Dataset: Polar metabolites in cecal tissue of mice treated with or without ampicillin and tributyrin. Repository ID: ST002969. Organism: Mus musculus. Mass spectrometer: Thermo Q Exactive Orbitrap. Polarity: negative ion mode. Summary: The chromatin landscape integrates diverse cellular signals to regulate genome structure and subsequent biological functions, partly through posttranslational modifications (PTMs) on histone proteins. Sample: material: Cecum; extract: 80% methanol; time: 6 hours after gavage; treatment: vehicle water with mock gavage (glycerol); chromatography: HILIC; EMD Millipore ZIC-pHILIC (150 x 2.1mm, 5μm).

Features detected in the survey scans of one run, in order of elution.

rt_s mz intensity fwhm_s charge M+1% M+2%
336 615.029 3.4e5 24 1 22 41
336 567.027 2.4e5 20 1 34 -
336 621.305 2.2e5 27 1 40 -
336 586.014 1.7e5 18 - - -
336 544.963 1.6e5 24 - - -
336 536.277 1.0e5 27 - - -
336 763.246 9.6e4 16 - - -
336 777.226 7.9e4 18 1 54 -
336 588.011 6.2e4 20 - - -
336 586.308 5.7e4 20 - - -
336 591.028 5.6e4 31 - - -
337 66.010 2.9e5 7 - - -
337 142.957 2.8e5 27 - - -
337 69.009 2.5e5 7 - - -
337 136.052 2.3e5 16 - - -
337 108.020 1.7e5 65 - - -
337 59.985 1.3e5 25 - - -
337 97.041 9.2e4 33 - - -
337 97.004 9.1e4 11 - - -
337 241.574 8.0e4 18 - - -
337 206.082 5.2e4 29 - - -
337 147.031 4.8e4 11 - - -
337 613.032 3.0e5 24 1 29 -
337 467.280 1.9e5 25 1 31 -
337 539.976 1.7e5 25 - - -
337 570.027 7.9e4 15 - - -
337 465.286 7.2e4 22 - - -
337 585.020 5.8e4 11 - - -
339 146.072 1.0e5 22 - - -
339 144.955 9.8e4 29 - - -
339 349.165 7.2e4 16 - - -
339 571.021 1.1e5 20 - - -
339 544.267 7.0e4 24 - - -
339 618.277 5.7e4 22 - - -
341 121.052 5.3e5 16 - - -
341 133.052 4.5e5 20 - - -
341 120.057 3.9e5 24 - - -
341 130.041 3.3e5 24 - - -
341 131.036 3.0e5 20 - - -
341 148.052 2.7e5 24 - - -
341 163.063 2.7e5 11 - - -
341 171.067 2.5e5 32 - - -
341 157.052 2.5e5 20 - - -
341 122.036 2.3e5 20 - - -
341 217.017 2.2e5 20 - - -
341 150.067 2.2e5 27 - - -
341 108.057 2.1e5 24 - - -
341 188.002 1.6e5 24 - - -
341 134.072 1.6e5 24 - - -
341 177.078 1.2e5 11 - - -
341 175.062 1.2e5 64 - - -
341 144.057 1.2e5 18 - - -
341 198.078 1.2e5 24 - - -
341 135.068 1.1e5 11 - - -
341 379.212 1.0e5 24 - - -
341 189.078 9.6e4 9 - - -
341 161.083 9.4e4 15 - - -
341 119.036 8.8e4 7 - - -
341 191.057 8.7e4 15 - - -
341 213.089 7.1e4 14 - - -
341 247.072 5.2e4 18 - - -
341 584.017 1.9e5 22 - - -
341 585.304 1.9e5 18 - - -
341 500.267 1.7e5 22 - - -
341 767.542 4.8e4 15 - - -
342 114.936 1.6e5 36 - - -
342 61.008 8.2e4 7 - - -
342 208.028 5.2e4 14 - - -
343 483.275 3.8e5 20 1 31 -
343 569.024 2.4e5 20 - - -
343 753.043 2.3e5 14 1 34 16
343 617.273 1.5e5 18 - - -
343 581.298 1.5e5 70 1 34 -
343 441.337 8.8e4 22 - - -
343 611.424 6.3e4 13 2 75 -
343 488.336 5.0e4 13 - - -
344 287.612 7.8e4 20 - - -
344 271.191 6.8e4 14 - - -
344 343.212 6.5e4 25 - - -
344 171.012 5.9e4 20 - - -
344 140.047 5.3e4 24 - - -
345 606.039 7.5e4 16 - - -
345 695.344 6.2e4 13 - - -
345 491.262 5.0e4 11 - - -
346 290.136 5.7e5 23 - - -
346 287.056 4.2e5 14 1 16 -
346 73.013 2.3e5 7 - - -
346 90.010 1.9e5 20 - - -
346 159.103 1.8e5 18 - - -
346 149.047 1.3e5 36 - - -
346 126.997 1.1e5 11 - - -
346 116.025 9.6e4 7 - - -
346 242.160 8.0e4 16 - - -
346 67.030 7.9e4 9 - - -
346 268.123 7.8e4 20 - - -
346 234.064 7.8e4 22 - - -
346 160.063 5.9e4 7 - - -
346 236.093 5.7e4 16 - - -
346 119.036 5.5e4 7 - - -
346 363.254 5.0e4 38 - - -
